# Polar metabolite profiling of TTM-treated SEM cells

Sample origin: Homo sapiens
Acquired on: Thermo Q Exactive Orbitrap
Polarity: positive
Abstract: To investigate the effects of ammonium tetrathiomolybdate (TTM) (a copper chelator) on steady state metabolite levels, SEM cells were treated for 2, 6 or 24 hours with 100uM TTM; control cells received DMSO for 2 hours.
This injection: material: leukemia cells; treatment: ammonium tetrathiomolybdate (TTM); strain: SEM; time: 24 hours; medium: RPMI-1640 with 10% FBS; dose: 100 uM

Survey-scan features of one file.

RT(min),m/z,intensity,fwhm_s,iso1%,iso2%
9.18,260.088,1.5e5,15,-,-
9.18,311.088,1.3e5,21,-,-
9.18,322.078,1.1e5,14,-,-
9.20,327.072,4.4e5,25,-,-
9.20,339.072,1.2e5,20,-,-
9.20,665.167,1.1e5,20,-,-
9.22,226.083,1.9e5,17,-,-
9.22,326.157,1.4e5,16,-,-
9.22,253.104,1.2e5,24,-,-
9.22,278.107,1.1e5,8,-,-
9.24,245.077,6.1e5,29,-,-
9.24,433.097,3.2e5,27,-,-
9.24,347.059,2.9e5,24,-,-
9.24,456.136,1.9e5,22,-,-
9.24,389.120,1.2e5,7,-,-
9.24,284.197,1.2e5,27,-,-
9.24,345.130,1.1e5,19,-,-
9.24,312.130,9.9e4,10,-,-
9.25,403.086,6.4e5,28,-,-
9.25,285.070,2.6e5,15,-,-
9.25,247.045,2.2e5,13,-,-
9.25,361.184,1.9e5,19,-,-
9.25,277.056,1.4e5,22,-,-
9.27,375.092,5.2e5,60,-,-
9.27,140.071,1.5e5,17,-,-
9.27,468.136,1.4e5,27,-,-
9.27,303.071,1.2e5,7,-,-
9.27,379.135,1.1e5,8,-,-
9.27,167.046,9.2e4,12,-,-
9.29,393.104,3.9e5,35,-,-
9.29,299.125,2.3e5,16,-,-
9.29,428.141,1.6e5,29,-,-
9.29,419.060,1.4e5,25,-,-
9.29,123.092,1.4e5,28,-,-
9.29,198.150,1.2e5,17,-,-
9.29,137.071,1.2e5,19,-,-
9.29,323.118,1.1e5,13,-,-
9.29,185.185,8.7e4,8,-,-
9.31,176.140,1.1e5,14,-,-
9.31,128.071,1.0e5,22,-,-
9.33,265.115,2.8e5,15,-,-
9.33,426.162,2.1e5,23,-,-
9.33,395.996,1.2e5,15,-,-
9.33,176.056,1.1e5,6,-,-
9.33,329.050,1.1e5,6,-,-
9.35,236.125,2.0e5,12,-,-
9.35,287.097,1.8e5,16,-,-
9.35,203.103,1.4e5,17,-,-
9.35,101.060,1.3e5,13,-,-
9.35,361.076,1.3e5,29,-,-
9.35,365.120,1.3e5,15,-,-
9.35,114.115,1.2e5,6,-,-
9.35,357.065,1.0e5,14,-,-
9.37,267.098,2.1e5,13,-,-
9.37,256.093,2.1e5,55,-,-
9.37,281.107,1.7e5,42,-,-
9.37,313.144,1.3e5,22,-,-
9.37,169.170,1.3e5,22,-,-
9.37,287.077,1.3e5,10,-,-
9.37,270.062,1.2e5,19,-,-
9.39,191.067,5.6e5,17,-,-
9.39,213.049,1.8e5,13,-,-
9.39,145.061,1.8e5,18,-,-
9.39,299.077,1.4e5,9,-,-
9.39,207.125,1.1e5,15,-,-
9.41,358.074,2.9e5,67,-,-
9.41,312.081,2.8e5,12,-,-
9.41,356.120,1.6e5,15,-,-
9.41,120.045,1.5e5,28,-,-
9.41,147.092,1.4e5,50,-,-
9.41,432.114,1.2e5,28,-,-
9.41,294.055,1.0e5,6,-,-
9.43,246.109,5.0e5,15,-,-
9.43,438.126,4.1e5,35,-,-
9.43,249.119,3.7e5,15,-,-
9.43,210.097,2.7e5,17,-,-
9.43,256.046,2.5e5,23,-,-
9.43,332.110,2.5e5,33,-,-
9.43,227.114,2.0e5,13,-,-
9.43,406.136,1.4e5,13,-,-
9.43,248.124,1.4e5,21,-,-
9.43,384.115,1.3e5,27,-,-
9.45,215.064,8.5e5,12,-,-
9.45,193.083,7.1e5,14,-,-
9.45,145.050,2.7e5,25,-,-
9.45,528.158,2.5e5,17,-,-
9.45,314.099,2.3e5,27,-,-
9.45,370.147,2.2e5,14,-,-
9.45,87.044,2.0e5,17,-,-
9.45,372.162,1.9e5,9,-,-
9.45,312.072,1.3e5,14,-,-
9.45,377.051,1.1e5,9,-,-
9.45,388.088,1.1e5,8,-,-
9.47,330.130,6.2e5,17,-,-
9.47,328.067,5.7e5,14,-,-
9.47,89.108,2.6e5,70,-,-
9.47,157.081,1.9e5,73,-,-
9.47,283.093,1.6e5,21,-,-
9.47,347.098,1.3e5,13,-,-
9.47,530.173,1.2e5,8,-,-
9.47,312.129,1.2e5,8,-,-
9.49,380.120,6.4e5,123,-,-
9.49,158.166,4.7e5,238,-,-
9.49,537.043,4.1e5,36,-,-
9.49,405.102,3.5e5,39,-,-
9.49,184.109,2.5e5,28,-,-
9.49,462.363,2.3e5,112,-,-
9.49,343.115,2.0e5,42,-,-
9.49,198.053,1.9e5,9,-,-
9.49,89.055,1.4e5,8,-,-
9.49,117.139,1.4e5,23,-,-
9.49,367.095,1.3e5,36,-,-
9.49,164.067,1.1e5,15,-,-
9.49,292.067,9.9e4,15,-,-
9.51,136.064,8.4e5,12,-,-
9.51,274.056,7.4e5,22,-,-
9.51,96.045,7.2e5,18,-,-
9.51,721.509,4.7e5,143,-,-
9.51,194.085,3.7e5,59,-,-
9.51,110.072,3.5e5,24,-,-
9.51,391.175,3.3e5,13,-,-
9.51,88.040,3.2e5,28,-,-
9.51,457.305,3.1e5,149,-,-
9.51,338.120,2.3e5,12,-,-
9.51,365.107,2.3e5,23,-,-
9.51,127.039,1.9e5,21,-,-
9.51,231.038,1.9e5,12,-,-
9.51,153.071,1.8e5,13,-,-
9.51,226.038,1.7e5,8,-,-
9.51,192.025,1.7e5,8,-,-
9.51,316.114,1.3e5,7,-,-
9.51,349.125,1.2e5,6,-,-
9.51,464.141,1.1e5,12,-,-
9.52,538.137,4.6e5,13,-,-
9.52,238.046,4.6e5,9,-,-
9.52,115.039,3.1e5,21,-,-
9.52,149.058,2.9e5,10,-,-
9.52,340.136,2.3e5,9,-,-
9.52,164.092,2.0e5,57,-,-
9.52,85.029,1.6e5,17,-,-
9.52,128.144,1.5e5,7,-,-
9.52,264.055,1.4e5,6,-,-
9.52,316.066,1.4e5,7,-,-
9.52,242.078,1.3e5,13,-,-
9.54,146.166,6.7e5,37,-,-
9.54,164.056,5.6e5,28,-,-
9.54,148.054,5.2e5,8,-,-
9.54,110.057,4.4e5,14,-,-
9.54,126.055,3.9e5,27,-,-
9.54,162.069,2.6e5,21,-,-
9.54,284.033,2.4e5,10,-,-
9.54,234.052,2.2e5,12,-,-
9.54,399.131,2.0e5,7,-,-
9.54,272.145,1.8e5,37,-,-
9.54,131.034,1.7e5,12,-,-
9.54,100.076,1.4e5,50,-,-
9.54,132.055,1.2e5,10,-,-
9.56,395.162,4.3e5,14,-,-
9.56,516.155,4.1e5,15,-,-
9.56,86.097,1.7e5,47,-,-
9.56,438.380,1.4e5,15,-,-
9.56,140.035,1.4e5,16,-,-
9.58,114.055,4.9e5,25,-,-
9.58,389.121,2.1e5,38,-,-
9.58,109.102,1.7e5,31,-,-
9.58,358.125,1.4e5,9,-,-
9.60,340.029,6.7e5,18,-,-
9.60,427.108,3.5e5,12,-,-
9.60,236.113,2.5e5,21,-,-
9.60,247.141,2.2e5,13,-,-
9.60,339.109,1.9e5,21,-,-
9.60,266.124,1.9e5,38,-,-
9.60,160.181,1.8e5,94,-,-
9.60,277.056,1.6e5,15,-,-
9.60,155.107,1.4e5,24,-,-
9.60,131.118,1.2e5,12,-,-
9.62,201.059,2.0e5,42,-,-
9.62,274.104,1.6e5,21,-,-
9.62,136.022,1.5e5,69,-,-
9.62,261.072,1.3e5,10,-,-
9.62,215.103,1.2e5,13,-,-
9.62,244.191,1.2e5,16,-,-
9.64,203.067,6.3e5,15,-,-
9.64,271.152,4.3e5,51,-,-
9.64,473.266,3.2e5,13,-,-
9.64,252.138,2.0e5,31,-,-
9.64,253.112,2.0e5,27,-,-
9.64,421.337,1.9e5,134,-,-
9.64,73.076,1.6e5,16,-,-
9.64,117.139,1.5e5,10,-,-
9.64,275.040,1.5e5,6,-,-
9.64,169.098,1.3e5,9,-,-
9.64,156.150,1.2e5,18,-,-
9.64,312.093,1.1e5,17,-,-
9.66,583.048,1.6e5,7,-,-
9.68,295.212,1.9e5,148,-,-
9.68,264.072,1.9e5,37,-,-
9.68,152.035,1.3e5,27,-,-
9.70,691.140,4.3e5,18,-,-
9.70,273.072,3.5e5,18,-,-
